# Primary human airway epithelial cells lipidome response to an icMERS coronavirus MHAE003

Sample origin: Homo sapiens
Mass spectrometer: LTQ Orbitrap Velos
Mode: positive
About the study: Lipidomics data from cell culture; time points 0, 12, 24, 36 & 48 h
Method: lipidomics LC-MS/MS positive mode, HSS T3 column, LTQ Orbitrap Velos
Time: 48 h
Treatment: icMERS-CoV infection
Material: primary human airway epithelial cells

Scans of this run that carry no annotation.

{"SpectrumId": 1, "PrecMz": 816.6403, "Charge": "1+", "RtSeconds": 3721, "productMz": [184.1727,185.1964,631.7970,632.8016,655.8704,799.9082], "intensity": [100,14,5,76,27,8]}

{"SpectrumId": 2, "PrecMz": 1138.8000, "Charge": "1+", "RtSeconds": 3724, "productMz": [552.4042,561.7347,578.4708,652.4125,660.8356,1027.1831,1066.1406,1079.6528,1092.3364,1121.1437], "intensity": [17,16,21,18,20,36,19,15,22,100]}

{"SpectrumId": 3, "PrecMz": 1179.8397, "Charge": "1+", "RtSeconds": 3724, "productMz": [451.4830,568.6652,596.7399,630.5790,692.6272,839.0225,1060.9852,1107.2920,1163.2275,1164.0034], "intensity": [39,100,72,43,52,42,37,35,98,34]}

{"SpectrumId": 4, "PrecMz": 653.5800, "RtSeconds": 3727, "productMz": [264.2677,282.2785,283.2817,297.2775,300.2886,301.2920,311.2942,541.3785,597.4398,635.6144], "intensity": [14,20,16,13,23,17,12,19,32,100]}

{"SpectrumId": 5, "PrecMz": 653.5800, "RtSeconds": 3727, "productMz": [597.7213,617.8656,634.8884,635.8732,636.8401], "intensity": [18,7,31,100,4]}

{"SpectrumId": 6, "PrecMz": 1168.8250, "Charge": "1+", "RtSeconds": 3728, "productMz": [582.7118,654.6160,659.8704,682.7123,1007.1053,1013.0590,1057.4235,1088.5293,1151.3713,1154.5098], "intensity": [26,23,33,49,99,20,18,100,58,24]}

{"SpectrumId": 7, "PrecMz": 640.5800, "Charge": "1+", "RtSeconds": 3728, "productMz": [264.2681,292.2993,296.3304,450.5024,464.5186,482.4914,496.5079,510.5234,524.5387,622.6520], "intensity": [100,44,51,12,15,13,58,80,42,15]}

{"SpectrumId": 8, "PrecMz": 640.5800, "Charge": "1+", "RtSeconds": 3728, "productMz": [340.4187,450.6537,464.6633,496.6859,510.7288,524.7182,605.7635,621.8774,622.8506,623.7699], "intensity": [11,8,10,20,28,14,17,22,100,20]}

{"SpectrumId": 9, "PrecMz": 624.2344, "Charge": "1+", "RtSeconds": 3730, "productMz": [149.0445,167.0550,221.0838,225.0424,239.0943,281.0504,295.1023,299.0611,369.1199,605.6416], "intensity": [52,18,100,91,62,24,38,39,12,12]}

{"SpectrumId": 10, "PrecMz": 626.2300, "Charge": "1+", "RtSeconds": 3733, "productMz": [149.0444,221.0836,222.0840,223.0801,225.0423,227.0380,239.0942,295.1020,297.0999,301.0579], "intensity": [57,100,27,42,88,32,64,32,28,26]}

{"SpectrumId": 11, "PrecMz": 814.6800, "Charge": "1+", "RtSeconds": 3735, "productMz": [184.1830,185.0852,629.8206,796.9292], "intensity": [100,18,13,29]}

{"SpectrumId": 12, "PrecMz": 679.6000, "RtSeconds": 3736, "productMz": [384.1416,440.2057,441.2082,510.2848,511.2866,566.3461,567.3490,623.4114], "intensity": [5,11,10,17,23,42,100,13]}

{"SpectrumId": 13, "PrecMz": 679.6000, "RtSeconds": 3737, "productMz": [566.5901,567.5849,622.0638,622.7139,623.6322,624.3532,661.9054], "intensity": [5,9,5,20,100,5,9]}

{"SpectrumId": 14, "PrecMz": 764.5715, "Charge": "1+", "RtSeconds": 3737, "productMz": [184.1396,465.5682,491.6740,579.7398,677.7921,704.9562,708.7671,745.9950,746.9626,747.8973], "intensity": [79,35,60,58,41,28,33,55,100,38]}

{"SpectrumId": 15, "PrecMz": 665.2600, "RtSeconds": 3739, "productMz": [552.5782,553.6233,607.7430,608.6451,609.6406,617.8765,618.8743,629.8036,646.9255,647.9217], "intensity": [15,7,15,100,55,23,7,6,80,55]}

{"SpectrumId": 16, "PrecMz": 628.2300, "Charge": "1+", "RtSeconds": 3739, "productMz": [221.1894,222.1465,223.0989,297.1978,299.2236,371.2249,372.2767,373.1762,609.8900,611.2503], "intensity": [16,13,22,23,12,26,13,15,23,100]}

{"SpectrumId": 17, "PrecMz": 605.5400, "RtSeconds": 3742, "productMz": [151.1496,512.7230,530.7263,531.7238,548.7073,549.6797,574.8289,575.7805,586.7795,587.8278], "intensity": [4,5,25,10,10,8,12,4,100,28]}

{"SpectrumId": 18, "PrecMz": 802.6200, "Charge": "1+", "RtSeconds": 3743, "productMz": [184.1647,185.1976,659.8309,660.8491,661.8420,678.8466,784.9648], "intensity": [23,5,8,13,100,4,8]}

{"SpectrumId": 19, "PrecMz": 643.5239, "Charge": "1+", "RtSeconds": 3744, "productMz": [297.3339,339.2885,484.4985,497.5119,498.5132,512.5292,526.5463,540.5604,624.6546,643.5184], "intensity": [6,5,5,3,5,5,4,4,6,100]}

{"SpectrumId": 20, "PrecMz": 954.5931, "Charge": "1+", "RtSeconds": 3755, "productMz": [584.7794,613.0502,640.8591,641.9001,841.9513,843.0381,895.1385,923.0044,936.0084,937.0333], "intensity": [18,21,67,31,100,40,15,15,37,54]}

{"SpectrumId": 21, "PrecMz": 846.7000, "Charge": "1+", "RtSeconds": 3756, "productMz": [184.0730,185.0766,186.0772,661.6081], "intensity": [100,22,8,15]}

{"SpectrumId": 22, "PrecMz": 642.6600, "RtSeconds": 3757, "productMz": [296.3307,297.3339,455.4636,456.4670,469.4798,470.4827,484.4985,554.5770,624.6550,642.6646], "intensity": [8,11,5,5,6,8,6,7,16,100]}

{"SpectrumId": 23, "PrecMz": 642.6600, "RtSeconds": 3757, "productMz": [455.6637,469.6704,470.6718,483.7164,497.7329,539.8563,553.8272,554.7770,623.9118,624.8940], "intensity": [13,25,14,15,11,12,13,12,98,100]}

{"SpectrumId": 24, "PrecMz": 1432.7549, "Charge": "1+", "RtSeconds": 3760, "productMz": [444.6976,472.5302,624.8104,702.1150,831.4180,851.0439,1067.1018,1230.2413], "intensity": [31,55,60,39,29,24,100,97]}

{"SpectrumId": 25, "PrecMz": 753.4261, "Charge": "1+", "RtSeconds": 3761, "productMz": [390.4542,628.8807,629.8439,695.8606,696.8088,697.8192,709.7650,710.7523,734.9358,735.8475], "intensity": [46,93,70,24,54,49,100,79,39,99]}

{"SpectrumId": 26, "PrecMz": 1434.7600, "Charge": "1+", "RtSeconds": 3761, "productMz": [523.9624,597.6152,748.8671,834.8760,875.1740,972.6377,1051.0399,1070.4147,1081.5894,1146.2051], "intensity": [19,38,59,14,39,31,40,74,25,100]}

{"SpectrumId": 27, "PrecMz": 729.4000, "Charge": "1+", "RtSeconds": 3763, "productMz": [339.4103,340.3272,354.3949,364.4510,390.4016,391.4169,612.9313,710.9811,711.7947,712.6029], "intensity": [25,15,11,21,100,54,13,43,75,32]}

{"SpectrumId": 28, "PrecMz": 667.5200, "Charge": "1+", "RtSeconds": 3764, "productMz": [555.5958,611.6550], "intensity": [11,100]}

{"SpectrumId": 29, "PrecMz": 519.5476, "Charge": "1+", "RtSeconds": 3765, "productMz": [123.0494,351.4231,461.7119,477.7454,500.8132,501.6909,502.6809], "intensity": [5,5,6,5,4,100,8]}

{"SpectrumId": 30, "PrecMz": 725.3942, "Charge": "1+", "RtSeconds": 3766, "productMz": [340.1081,707.3286,708.4833], "intensity": [34,12,100]}

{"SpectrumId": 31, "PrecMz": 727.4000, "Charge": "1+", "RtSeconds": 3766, "productMz": [340.1907,341.1734,342.1963,670.8601,708.5593,709.6179,710.5739], "intensity": [20,9,33,7,9,57,100]}

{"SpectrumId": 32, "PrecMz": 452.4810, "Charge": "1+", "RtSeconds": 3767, "productMz": [391.8506,394.4466,396.6641,408.4388,416.4956,420.4549,423.7668,433.6511,435.4687,436.3090], "intensity": [7,15,16,17,18,7,14,46,100,10]}

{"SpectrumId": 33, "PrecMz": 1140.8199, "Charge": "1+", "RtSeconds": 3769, "productMz": [457.4775,498.5609,579.5464,580.7572,653.8792,654.9114,940.9730,960.9561,979.4529,1123.2379], "intensity": [58,74,83,56,79,51,66,47,90,100]}

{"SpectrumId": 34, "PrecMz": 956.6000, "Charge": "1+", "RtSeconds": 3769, "productMz": [184.0732,252.2675,264.2679,282.2779,292.2989,614.6185,616.6317,632.6276], "intensity": [12,11,100,12,34,5,6,10]}

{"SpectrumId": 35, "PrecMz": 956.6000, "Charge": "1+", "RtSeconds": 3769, "productMz": [264.3131,614.8063,616.8203,632.8242,794.9244,895.9683,896.9497,898.9592,938.0934,939.0809], "intensity": [36,94,23,100,45,12,15,11,25,28]}

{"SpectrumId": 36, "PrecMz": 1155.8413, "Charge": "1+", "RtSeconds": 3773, "productMz": [517.4916,583.7308,905.1707,983.5298,1095.1759,1099.1659,1106.3733,1121.3961,1137.4377,1138.3303], "intensity": [36,38,57,37,47,37,44,43,84,100]}

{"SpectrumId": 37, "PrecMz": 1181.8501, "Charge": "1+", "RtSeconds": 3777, "productMz": [580.6534,601.7953,696.8882,701.9058,792.6478,821.0775,840.7363,874.6364,1123.4823,1165.2462], "intensity": [52,48,49,37,56,34,55,40,46,100]}

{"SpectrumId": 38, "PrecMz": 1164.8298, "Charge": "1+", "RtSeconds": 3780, "productMz": [560.5853,562.5265,660.8048,678.8410,840.9200,1001.2335,1003.1769,1053.2549,1091.4037,1146.9371], "intensity": [28,17,33,100,41,17,61,13,17,25]}

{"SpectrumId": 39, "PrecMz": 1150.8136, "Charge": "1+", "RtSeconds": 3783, "productMz": [548.6020,564.4669,574.6843,602.3404,646.1154,664.8748,989.1257,1039.2405,1091.2827,1132.9816], "intensity": [63,18,25,22,25,29,19,19,33,100]}

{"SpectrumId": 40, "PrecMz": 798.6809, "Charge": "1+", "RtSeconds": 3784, "productMz": [184.0885,309.3710,459.5483,618.9108,657.7859,739.8132,780.2305,780.9415,781.8965], "intensity": [28,15,16,7,100,19,5,43,5]}

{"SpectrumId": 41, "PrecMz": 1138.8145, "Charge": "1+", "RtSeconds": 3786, "productMz": [653.0171,828.8384,924.2830,936.4910,967.1218,976.2303,1079.2550,1096.7019,1121.3939,1129.8425], "intensity": [100,29,31,42,34,49,53,83,31,40]}

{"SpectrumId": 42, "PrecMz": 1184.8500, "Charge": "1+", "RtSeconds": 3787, "productMz": [582.6357,598.6324,600.3909,626.5742,699.0031,905.1123,1023.1074,1024.0557,1166.5671,1167.3684], "intensity": [8,10,9,12,10,8,100,18,18,44]}

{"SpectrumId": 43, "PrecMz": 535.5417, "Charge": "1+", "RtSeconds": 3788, "productMz": [475.7082,477.6599,479.5478,493.6898,499.7060,503.8079,516.7527,517.7375,518.7167], "intensity": [5,10,6,5,15,5,14,100,7]}

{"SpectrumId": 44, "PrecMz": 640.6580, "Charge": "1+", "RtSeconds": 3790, "productMz": [282.2786,296.3304,300.2890,352.3927,426.4297,496.5079,510.5234,594.6168,622.5995,640.6595], "intensity": [26,21,27,34,32,27,22,23,32,100]}

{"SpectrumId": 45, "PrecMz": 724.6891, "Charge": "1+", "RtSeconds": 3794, "productMz": [364.4111,623.7089,666.8864,668.7131,679.5669,681.8085,689.9128,705.9375,706.8988,707.8601], "intensity": [8,7,14,8,100,14,6,14,59,15]}

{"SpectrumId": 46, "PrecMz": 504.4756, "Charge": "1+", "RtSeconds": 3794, "productMz": [135.1370,223.1862,446.7127,448.7178,460.7242,469.7220,485.8203,486.8678,488.3572], "intensity": [13,5,5,7,4,5,48,100,10]}

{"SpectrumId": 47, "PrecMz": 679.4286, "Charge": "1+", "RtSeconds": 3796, "productMz": [282.2787,300.2872,455.1806,511.2419], "intensity": [7,8,13,100]}

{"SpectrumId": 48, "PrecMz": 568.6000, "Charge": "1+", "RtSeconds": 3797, "productMz": [532.7492,534.7341,549.7863,550.7963], "intensity": [100,23,19,29]}

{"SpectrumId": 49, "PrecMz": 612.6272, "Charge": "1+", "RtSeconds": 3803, "productMz": [355.3250,356.3349,357.1922,440.7090,556.5729,576.8540,578.8428,593.9661,594.8236,595.7568], "intensity": [8,11,14,6,21,5,19,5,100,7]}

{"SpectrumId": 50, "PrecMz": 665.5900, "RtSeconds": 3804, "productMz": [309.2799,341.3029,352.3913,497.2690,535.5862,553.3329,609.3896,633.5695,646.7197,647.7379], "intensity": [6,6,17,7,6,19,12,100,20,7]}

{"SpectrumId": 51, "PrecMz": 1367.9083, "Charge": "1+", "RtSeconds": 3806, "productMz": [660.9092,746.9186,807.8879,822.5466,971.7644,1206.0750,1238.2852,1255.3701,1336.2877,1349.6858], "intensity": [62,81,80,100,59,80,75,69,62,74]}

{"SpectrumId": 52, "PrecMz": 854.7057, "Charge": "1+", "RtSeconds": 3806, "productMz": [124.9992,184.0729,185.0768,671.6130], "intensity": [7,100,8,22]}

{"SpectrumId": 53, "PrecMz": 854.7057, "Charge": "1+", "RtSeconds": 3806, "productMz": [184.0966,713.9500,741.9286,742.9299,794.8956,795.8379,796.9269,836.3344,837.0201,837.8795], "intensity": [11,26,5,14,22,100,8,9,21,6]}

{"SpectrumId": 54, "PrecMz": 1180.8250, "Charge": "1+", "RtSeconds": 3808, "productMz": [578.7778,661.0283,695.0057,857.1168,916.8430,1121.8660,1147.5532,1162.7716,1163.4974,1171.4650], "intensity": [36,28,27,26,27,25,34,100,46,47]}

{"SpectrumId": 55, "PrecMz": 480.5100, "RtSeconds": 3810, "productMz": [461.6156,462.6440], "intensity": [42,100]}

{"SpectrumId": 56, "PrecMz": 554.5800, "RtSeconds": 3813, "productMz": [173.0963,201.1269,219.1377,296.3300,297.3342,300.3250,506.5664,535.6050,536.5647,554.5806], "intensity": [12,100,8,12,13,5,9,7,7,70]}

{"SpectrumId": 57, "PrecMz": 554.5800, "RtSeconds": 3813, "productMz": [173.1279,201.1898,219.2733,499.5562,501.8011,519.1022,519.7529,535.8359,536.8777,537.7553], "intensity": [25,100,8,5,5,5,16,16,34,58]}

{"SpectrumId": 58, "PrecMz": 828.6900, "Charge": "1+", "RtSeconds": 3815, "productMz": [184.1025,185.0552,643.8378,666.9418,686.9037,687.7938,741.8114,769.8065,810.9502,812.0688], "intensity": [100,27,18,9,6,50,6,8,68,7]}

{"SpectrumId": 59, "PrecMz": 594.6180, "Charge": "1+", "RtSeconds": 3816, "productMz": [297.1204,576.8699,577.8669], "intensity": [9,100,83]}

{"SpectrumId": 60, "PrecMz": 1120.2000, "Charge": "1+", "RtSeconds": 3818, "productMz": [260.2295,264.2686,265.2730,282.7292,364.6796,496.5452,624.6641,824.7817,959.5693,965.2241], "intensity": [6,12,7,5,6,83,100,6,5,7]}

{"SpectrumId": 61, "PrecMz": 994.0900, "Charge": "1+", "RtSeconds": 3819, "productMz": [496.5448,497.5479,498.5508], "intensity": [50,100,48]}

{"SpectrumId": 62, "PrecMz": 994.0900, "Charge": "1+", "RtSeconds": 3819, "productMz": [496.7247,497.7260,498.6883], "intensity": [52,100,49]}

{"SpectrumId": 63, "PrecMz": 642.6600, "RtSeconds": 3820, "productMz": [468.6746,469.6547,470.6623,482.6664,483.6718,484.6763,595.8510,607.8518,623.8954,624.8232], "intensity": [9,32,14,6,18,8,6,7,99,100]}

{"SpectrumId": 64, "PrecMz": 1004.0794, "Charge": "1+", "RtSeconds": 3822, "productMz": [309.2796,340.2394,349.8748,353.2410,409.0571,496.5442,506.6862,508.5444,519.4758,772.7852], "intensity": [10,5,5,5,5,87,6,100,5,5]}

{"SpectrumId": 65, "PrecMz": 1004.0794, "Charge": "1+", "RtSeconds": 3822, "productMz": [448.5216,496.8141,508.7721,509.7678,944.4342,986.1779,987.0814], "intensity": [13,98,100,12,7,23,8]}

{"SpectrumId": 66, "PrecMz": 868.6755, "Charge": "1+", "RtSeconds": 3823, "productMz": [184.0984,184.7922,496.7025,497.7260,498.7173,499.6821,683.8180,808.8124,809.9583,851.0096], "intensity": [77,10,35,100,81,8,38,25,16,19]}

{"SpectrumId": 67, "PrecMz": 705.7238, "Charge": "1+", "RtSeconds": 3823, "productMz": [184.1473,564.8998,579.6611,645.8796,647.9673,649.7192,669.9966,687.0120,687.8910,688.9158], "intensity": [22,9,15,9,9,19,13,37,100,19]}

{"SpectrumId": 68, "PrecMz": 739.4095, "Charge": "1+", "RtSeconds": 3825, "productMz": [340.1140,605.8556,608.9086,619.8149,637.8286,640.6807,682.8240,683.7836,720.8999,722.3009], "intensity": [19,5,8,5,5,7,8,15,23,100]}

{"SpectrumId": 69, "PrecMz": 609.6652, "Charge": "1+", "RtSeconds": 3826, "productMz": [355.1799,356.4342,371.1489,553.6545,563.8268,577.4084,590.8584,591.8318,592.7771], "intensity": [66,5,4,5,7,5,49,100,35]}

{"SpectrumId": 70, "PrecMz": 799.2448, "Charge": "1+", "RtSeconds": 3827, "productMz": [184.2227,560.5994,658.9294,659.7869,687.9020,740.8812,741.9919,743.8698,781.9402,782.9127], "intensity": [69,6,100,17,5,6,8,9,81,25]}

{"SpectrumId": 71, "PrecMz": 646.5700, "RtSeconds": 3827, "productMz": [616.9099,627.8824,628.8512,629.7573], "intensity": [13,4,100,30]}

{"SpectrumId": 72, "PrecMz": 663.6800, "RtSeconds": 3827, "productMz": [478.2603,495.2651,551.3272,607.3902], "intensity": [4,68,100,74]}

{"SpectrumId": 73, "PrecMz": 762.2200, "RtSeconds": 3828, "productMz": [149.0446,184.0730,185.0768,283.0475,299.0611,300.0616,301.0583,357.0667,361.0249,417.0338], "intensity": [17,100,12,12,22,12,25,13,19,15]}

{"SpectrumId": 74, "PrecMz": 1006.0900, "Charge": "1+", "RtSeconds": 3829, "productMz": [127.9858,403.2700,431.3028,448.2605,449.2660,496.5432,497.5469,509.5583,510.5603,668.3354], "intensity": [6,48,100,14,12,65,13,8,56,8]}

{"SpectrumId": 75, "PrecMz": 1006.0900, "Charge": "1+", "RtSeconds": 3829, "productMz": [431.5262,449.4745,496.7222,497.6963,498.8062,509.8434,510.7753,636.9139,946.0405,988.0833], "intensity": [74,15,67,13,9,13,100,7,9,13]}

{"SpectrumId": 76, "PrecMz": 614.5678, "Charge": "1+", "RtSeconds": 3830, "productMz": [496.7292,497.7014,498.4859,551.7573,558.5848,579.7069,595.8163,596.8652], "intensity": [37,100,4,10,11,7,15,8]}

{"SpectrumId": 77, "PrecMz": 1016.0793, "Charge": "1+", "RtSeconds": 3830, "productMz": [429.4947,456.7574,457.4669,496.7614,508.7019,520.7089,577.6946,734.8616,998.3367,999.3292], "intensity": [8,4,5,54,100,41,4,7,19,5]}

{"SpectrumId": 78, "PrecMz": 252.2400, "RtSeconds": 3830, "productMz": [140.1720,153.1909,154.0512], "intensity": [68,100,13]}

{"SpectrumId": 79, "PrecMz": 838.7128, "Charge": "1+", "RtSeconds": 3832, "productMz": [146.9813,184.0731,207.9978,654.6133,655.6183,779.6102], "intensity": [15,8,4,13,100,42]}

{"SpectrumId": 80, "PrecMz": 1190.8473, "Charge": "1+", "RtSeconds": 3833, "productMz": [588.6992,604.5892,686.9926,703.0709,713.0031,855.7958,1029.1055,1079.2837,1168.9602,1173.3728], "intensity": [38,50,46,46,35,34,34,100,50,85]}

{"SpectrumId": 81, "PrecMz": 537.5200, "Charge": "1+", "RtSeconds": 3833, "productMz": [225.2231,263.3321,281.3299,501.7633,504.1974,508.7387,509.7159,518.7197,519.6717,520.2754], "intensity": [17,14,53,13,24,21,27,49,100,71]}

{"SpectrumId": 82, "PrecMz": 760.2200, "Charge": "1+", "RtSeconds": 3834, "productMz": [149.0445,184.0730,221.0837,225.0425,281.0506,299.0611,301.0586,359.0278,361.0253,417.0337], "intensity": [85,62,41,40,53,100,51,57,51,44]}

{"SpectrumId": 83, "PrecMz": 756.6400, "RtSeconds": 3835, "productMz": [184.0729,264.2682,339.2898,364.2603,365.3039,367.3195,392.2935,393.3353,624.6666,625.6670], "intensity": [100,8,11,9,38,29,6,48,10,47]}

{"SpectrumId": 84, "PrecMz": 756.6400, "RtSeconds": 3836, "productMz": [364.3961,365.3611,390.3965,392.4384,393.4481,615.8726,624.8903,625.8687,737.9878,738.8534], "intensity": [60,28,36,48,25,22,50,100,22,71]}

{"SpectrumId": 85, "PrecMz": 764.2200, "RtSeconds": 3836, "productMz": [149.0447,151.0412,184.0731,227.0397,283.0479,299.0604,301.0579,302.0601,361.0245,363.0219], "intensity": [53,37,100,23,32,24,62,23,35,36]}

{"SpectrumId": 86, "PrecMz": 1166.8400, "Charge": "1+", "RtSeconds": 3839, "productMz": [564.6147,576.7741,583.6958,804.7642,940.8190,1055.0269,1064.9329,1105.0831,1115.4540,1157.5541], "intensity": [50,59,58,61,52,52,65,45,47,100]}

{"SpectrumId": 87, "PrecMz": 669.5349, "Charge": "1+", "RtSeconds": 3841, "productMz": [501.3482,557.4106,613.4731,669.5384], "intensity": [12,100,31,6]}

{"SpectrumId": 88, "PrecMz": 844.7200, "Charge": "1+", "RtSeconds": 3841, "productMz": [184.0728,185.0764,186.0770], "intensity": [100,25,12]}

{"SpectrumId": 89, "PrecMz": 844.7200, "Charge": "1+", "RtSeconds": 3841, "productMz": [184.1192,185.1718,186.1452,659.8204,682.9132,826.9279], "intensity": [26,13,6,100,5,20]}

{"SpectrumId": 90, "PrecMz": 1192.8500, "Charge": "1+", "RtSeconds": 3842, "productMz": [520.7598,577.8352,584.4793,590.3530,591.6570,659.7145,766.2417,1029.2517,1110.2443,1175.4109], "intensity": [57,54,59,48,78,44,51,88,71,100]}

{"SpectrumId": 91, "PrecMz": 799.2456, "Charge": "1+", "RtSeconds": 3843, "productMz": [184.0997,615.8340,616.8471,618.9219,657.7589,658.7018,739.8099,740.9042,781.1564,782.0636], "intensity": [73,33,14,11,11,35,100,29,48,42]}

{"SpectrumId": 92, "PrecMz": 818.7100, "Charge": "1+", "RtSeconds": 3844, "productMz": [184.0730,185.0766,186.0773], "intensity": [100,29,20]}

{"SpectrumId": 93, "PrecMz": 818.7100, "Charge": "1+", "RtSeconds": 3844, "productMz": [184.0972,185.0766,186.1050,633.8345,800.1912,800.9467], "intensity": [100,50,25,26,7,52]}

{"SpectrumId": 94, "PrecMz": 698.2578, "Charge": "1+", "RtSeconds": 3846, "productMz": [149.0447,167.0553,221.0841,225.0427,239.0946,281.0508,295.1028,299.0614,355.0696,369.1213], "intensity": [63,23,100,92,66,29,42,55,11,20]}

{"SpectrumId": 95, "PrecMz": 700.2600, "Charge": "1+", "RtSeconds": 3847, "productMz": [149.0446,167.0552,221.0839,223.0801,225.0426,227.0382,239.0945,281.0505,295.1026,299.0612], "intensity": [72,27,100,32,94,31,64,28,35,39]}

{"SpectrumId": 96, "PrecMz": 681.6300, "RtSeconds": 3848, "productMz": [264.2679,282.2789,283.2820,300.2894,301.2928,318.2997,645.6373,662.6425,663.6464,681.6365], "intensity": [13,18,11,27,12,9,12,10,100,23]}

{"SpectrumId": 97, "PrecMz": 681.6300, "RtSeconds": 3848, "productMz": [644.8511,645.8676,662.9130,663.8641], "intensity": [5,6,58,100]}

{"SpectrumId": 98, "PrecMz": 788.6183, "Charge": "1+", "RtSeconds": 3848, "productMz": [184.1057,185.0829,603.7214,647.8076,769.9153,770.9249], "intensity": [100,8,10,7,8,11]}

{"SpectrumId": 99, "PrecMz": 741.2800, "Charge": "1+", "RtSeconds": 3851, "productMz": [616.9364,624.9470,681.7864,682.8953,683.8303,684.6736,685.8215,722.9396,723.8915,725.1735], "intensity": [14,15,19,16,28,26,24,75,100,12]}

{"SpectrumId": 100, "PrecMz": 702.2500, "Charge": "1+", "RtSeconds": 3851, "productMz": [221.1384,223.1642,295.1328,297.1904,339.3795,364.3947,371.2476,373.2519,683.9658,685.1583], "intensity": [24,24,19,37,24,78,42,17,44,100]}
